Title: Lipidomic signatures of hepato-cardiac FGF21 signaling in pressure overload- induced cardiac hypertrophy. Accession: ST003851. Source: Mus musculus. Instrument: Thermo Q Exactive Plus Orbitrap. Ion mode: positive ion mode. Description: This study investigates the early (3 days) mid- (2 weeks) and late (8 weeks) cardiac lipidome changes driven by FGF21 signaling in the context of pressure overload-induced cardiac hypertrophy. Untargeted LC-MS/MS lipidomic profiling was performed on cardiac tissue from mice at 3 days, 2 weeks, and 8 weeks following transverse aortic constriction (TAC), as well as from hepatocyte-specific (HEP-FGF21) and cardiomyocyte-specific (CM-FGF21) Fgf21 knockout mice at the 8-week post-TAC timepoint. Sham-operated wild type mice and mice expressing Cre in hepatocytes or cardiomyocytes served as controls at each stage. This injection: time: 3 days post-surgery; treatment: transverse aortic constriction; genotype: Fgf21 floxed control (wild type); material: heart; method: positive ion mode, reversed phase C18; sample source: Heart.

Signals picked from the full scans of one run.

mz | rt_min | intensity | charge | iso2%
195.123 | 2.20 | 1.8e5 | - | -
442.388 | 2.20 | 1.6e5 | 1 | -
488.311 | 2.20 | 1.1e5 | - | -
554.463 | 2.21 | 1.7e5 | 1 | -
384.383 | 2.21 | 1.2e5 | - | -
577.448 | 2.22 | 8.8e4 | 2 | -
394.217 | 2.22 | 7.4e4 | - | -
433.285 | 2.25 | 5.5e5 | 1 | -
431.385 | 2.26 | 2.1e5 | 1 | -
228.196 | 2.26 | 1.9e5 | - | -
244.191 | 2.26 | 7.6e4 | - | -
510.437 | 2.27 | 1.4e5 | 1 | -
326.306 | 2.27 | 7.5e4 | - | -
468.345 | 2.27 | 7.2e4 | - | -
430.390 | 2.31 | 1.8e5 | 1 | -
623.573 | 2.34 | 1.8e5 | 1 | -
466.411 | 2.34 | 1.4e5 | 1 | -
561.419 | 2.35 | 6.6e4 | - | -
484.437 | 2.38 | 1.3e5 | - | -
606.469 | 2.38 | 7.4e4 | 2 | -
348.282 | 2.38 | 6.5e4 | - | -
695.558 | 2.39 | 1.0e5 | 1 | -
429.253 | 2.42 | 6.7e4 | - | -
422.384 | 2.43 | 1.0e5 | - | -
452.387 | 2.43 | 8.9e4 | - | -
503.859 | 2.47 | 8.5e4 | 2 | -
930.427 | 2.48 | 1.3e5 | 1 | -
885.369 | 2.48 | 1.1e5 | 1 | -
902.396 | 2.48 | 7.4e4 | 1 | -
328.321 | 2.49 | 6.8e5 | 1 | -
525.872 | 2.49 | 1.9e5 | 2 | -
544.393 | 2.49 | 1.4e5 | 1 | -
558.408 | 2.49 | 9.3e4 | 1 | -
225.209 | 2.50 | 1.9e5 | - | -
641.529 | 2.50 | 1.2e5 | 1 | -
655.545 | 2.50 | 1.1e5 | 1 | -
369.352 | 2.50 | 1.1e5 | - | -
340.394 | 2.53 | 3.6e5 | 1 | -
195.123 | 2.56 | 1.6e5 | - | -
695.558 | 2.56 | 8.4e4 | - | -
239.225 | 2.57 | 8.5e4 | - | -
455.335 | 2.58 | 3.5e5 | 1 | -
478.411 | 2.58 | 3.4e5 | 1 | -
415.342 | 2.58 | 1.6e5 | 1 | -
492.426 | 2.58 | 1.3e5 | 1 | -
450.379 | 2.58 | 1.2e5 | - | -
310.310 | 2.58 | 8.6e4 | - | -
552.403 | 2.59 | 9.5e5 | 1 | 5
284.295 | 2.59 | 2.4e5 | 1 | -
512.395 | 2.61 | 9.3e4 | - | -
635.490 | 2.61 | 8.2e4 | 2 | -
454.426 | 2.63 | 1.7e5 | - | -
227.206 | 2.63 | 6.6e4 | - | -
466.368 | 2.64 | 8.1e5 | 1 | -
578.419 | 2.64 | 1.0e5 | 1 | -
456.405 | 2.65 | 4.5e5 | 1 | -
525.872 | 2.65 | 8.6e4 | 2 | -
482.421 | 2.69 | 1.0e5 | 1 | -
628.196 | 2.71 | 5.0e5 | 1 | 28
458.472 | 2.71 | 4.5e5 | 1 | -
656.227 | 2.71 | 2.0e5 | 1 | 28
211.194 | 2.71 | 1.7e5 | - | -
655.206 | 2.71 | 7.6e4 | - | -
598.411 | 2.74 | 2.5e5 | 1 | -
468.442 | 2.75 | 2.2e5 | 1 | -
602.435 | 2.77 | 8.7e4 | - | -
664.511 | 2.82 | 6.7e4 | 2 | -
195.123 | 2.83 | 1.5e5 | - | -
458.421 | 2.88 | 1.1e5 | - | -
450.431 | 2.89 | 9.7e5 | 1 | -
306.191 | 2.89 | 9.7e4 | - | -
468.441 | 2.91 | 1.6e5 | 1 | -
511.256 | 2.91 | 1.5e5 | - | -
770.668 | 2.91 | 8.5e4 | - | -
401.341 | 2.91 | 6.7e4 | - | -
194.118 | 2.93 | 5.0e5 | - | -
770.536 | 2.93 | 4.4e5 | 1 | -
365.323 | 2.93 | 2.2e5 | - | -
453.254 | 2.93 | 1.7e5 | - | -
838.560 | 2.93 | 8.8e4 | - | -
792.518 | 2.93 | 7.6e4 | - | -
769.648 | 2.94 | 1.1e6 | 1 | 11
557.444 | 2.94 | 8.9e5 | - | -
359.315 | 2.94 | 8.9e5 | 1 | -
443.268 | 2.94 | 8.2e5 | 1 | -
746.596 | 2.94 | 8.1e5 | - | -
341.305 | 2.94 | 7.7e5 | 1 | -
801.577 | 2.94 | 7.4e5 | 1 | 11
742.637 | 2.94 | 4.0e5 | 1 | -
376.342 | 2.94 | 3.3e5 | - | -
427.291 | 2.94 | 2.7e5 | 1 | -
763.566 | 2.94 | 2.7e5 | 1 | -
185.984 | 2.94 | 2.7e5 | - | -
175.955 | 2.94 | 2.6e5 | - | -
437.194 | 2.94 | 2.6e5 | 1 | -
768.651 | 2.94 | 2.3e5 | - | -
174.957 | 2.94 | 2.0e5 | - | -
818.567 | 2.94 | 2.0e5 | - | -
741.583 | 2.94 | 1.7e5 | 1 | -
229.227 | 2.94 | 1.7e5 | - | -
184.986 | 2.94 | 1.6e5 | - | -
791.548 | 2.94 | 1.5e5 | 1 | -
460.258 | 2.94 | 1.5e5 | - | -
290.269 | 2.94 | 1.3e5 | - | -
463.337 | 2.94 | 1.3e5 | - | -
785.600 | 2.94 | 1.2e5 | 1 | -
202.974 | 2.94 | 1.1e5 | - | -
290.160 | 2.94 | 8.2e4 | - | -
382.331 | 2.94 | 8.1e4 | - | -
201.976 | 2.94 | 8.0e4 | - | -
334.186 | 2.94 | 7.8e4 | - | -
304.175 | 2.94 | 6.5e4 | - | -
783.664 | 2.97 | 8.4e5 | 1 | 11
782.667 | 2.97 | 1.9e5 | - | -
195.123 | 2.97 | 1.7e5 | - | -
571.430 | 2.99 | 7.4e4 | 2 | -
478.389 | 3.04 | 1.4e6 | 1 | -
450.358 | 3.04 | 1.1e6 | 1 | -
492.405 | 3.04 | 9.8e5 | 1 | -
413.266 | 3.04 | 5.2e5 | 1 | -
464.374 | 3.04 | 3.3e5 | 1 | -
549.416 | 3.04 | 8.1e4 | - | -
693.532 | 3.04 | 7.6e4 | 2 | -
539.443 | 3.08 | 1.4e5 | - | -
394.368 | 3.10 | 3.4e5 | 1 | -
767.615 | 3.11 | 7.0e4 | - | -
371.315 | 3.12 | 4.4e5 | 1 | -
416.373 | 3.12 | 2.8e5 | 1 | -
430.389 | 3.12 | 1.5e5 | 1 | -
538.423 | 3.12 | 1.1e5 | 1 | -
470.419 | 3.15 | 1.3e5 | 1 | -
494.360 | 3.16 | 2.7e5 | 1 | -
483.415 | 3.16 | 9.2e4 | - | -
489.870 | 3.16 | 8.6e4 | 2 | -
483.376 | 3.16 | 6.6e4 | - | -
500.371 | 3.17 | 7.0e4 | - | -
476.322 | 3.17 | 6.7e4 | - | -
722.551 | 3.18 | 8.3e4 | 2 | -
434.311 | 3.18 | 6.5e4 | - | -
667.460 | 3.20 | 1.6e5 | 2 | -
195.122 | 3.20 | 1.5e5 | - | -
479.372 | 3.21 | 7.4e4 | - | -
422.384 | 3.21 | 6.7e4 | - | -
665.348 | 3.23 | 1.5e6 | - | -
643.292 | 3.23 | 6.9e5 | 1 | -
736.409 | 3.23 | 6.0e5 | 1 | -
736.445 | 3.23 | 4.9e5 | 1 | -
652.352 | 3.23 | 2.0e5 | - | -
754.421 | 3.23 | 1.1e5 | - | -
659.266 | 3.23 | 7.7e4 | - | -
858.527 | 3.23 | 6.7e4 | - | -
822.565 | 3.26 | 3.0e5 | 1 | -
693.578 | 3.26 | 1.5e5 | - | -
468.390 | 3.26 | 1.1e5 | - | -
496.376 | 3.26 | 7.5e4 | - | -
486.503 | 3.27 | 5.4e5 | 1 | -
453.879 | 3.27 | 7.0e4 | - | -
458.420 | 3.29 | 8.2e5 | 1 | -
820.549 | 3.29 | 2.0e5 | 1 | -
844.672 | 3.30 | 8.9e4 | - | -
756.620 | 3.31 | 2.4e5 | - | -
560.423 | 3.31 | 2.0e5 | - | -
490.425 | 3.31 | 1.3e5 | - | -
526.411 | 3.31 | 1.1e5 | - | -
667.461 | 3.31 | 8.3e4 | 2 | -
651.603 | 3.33 | 9.3e4 | - | -
312.326 | 3.33 | 8.1e4 | - | -
662.410 | 3.35 | 1.4e5 | - | -
676.426 | 3.35 | 8.4e4 | - | -
575.305 | 3.35 | 6.6e4 | - | -
759.565 | 3.36 | 1.3e6 | 1 | 27
881.589 | 3.36 | 7.7e4 | - | -
550.483 | 3.36 | 6.8e4 | - | -
512.468 | 3.41 | 8.0e4 | - | -
576.419 | 3.42 | 1.2e5 | - | -
800.646 | 3.42 | 1.2e5 | - | -
712.594 | 3.43 | 3.5e5 | 1 | -
546.408 | 3.45 | 3.0e5 | 1 | -
225.209 | 3.45 | 2.4e5 | 1 | 34
211.193 | 3.45 | 2.2e5 | - | -
584.453 | 3.45 | 1.7e5 | 1 | -
560.424 | 3.45 | 1.7e5 | - | -
504.361 | 3.45 | 1.1e5 | - | -
459.303 | 3.45 | 8.8e4 | - | -
458.421 | 3.47 | 3.7e5 | 1 | -
239.225 | 3.47 | 1.2e5 | - | -
820.549 | 3.48 | 1.6e5 | 1 | -
838.560 | 3.49 | 2.4e5 | 1 | -
749.546 | 3.51 | 9.2e4 | - | -
884.544 | 3.53 | 1.4e6 | 1 | 15
889.499 | 3.53 | 5.8e5 | 1 | 15
912.575 | 3.53 | 3.4e5 | 1 | -
867.517 | 3.53 | 2.9e5 | 1 | -
911.481 | 3.53 | 2.0e5 | 1 | -
926.591 | 3.53 | 1.8e5 | - | -
968.637 | 3.53 | 1.5e5 | - | -
954.622 | 3.53 | 1.2e5 | - | -
497.467 | 3.55 | 1.6e6 | 1 | -
511.483 | 3.55 | 8.4e5 | - | -
580.434 | 3.55 | 7.6e5 | 1 | -
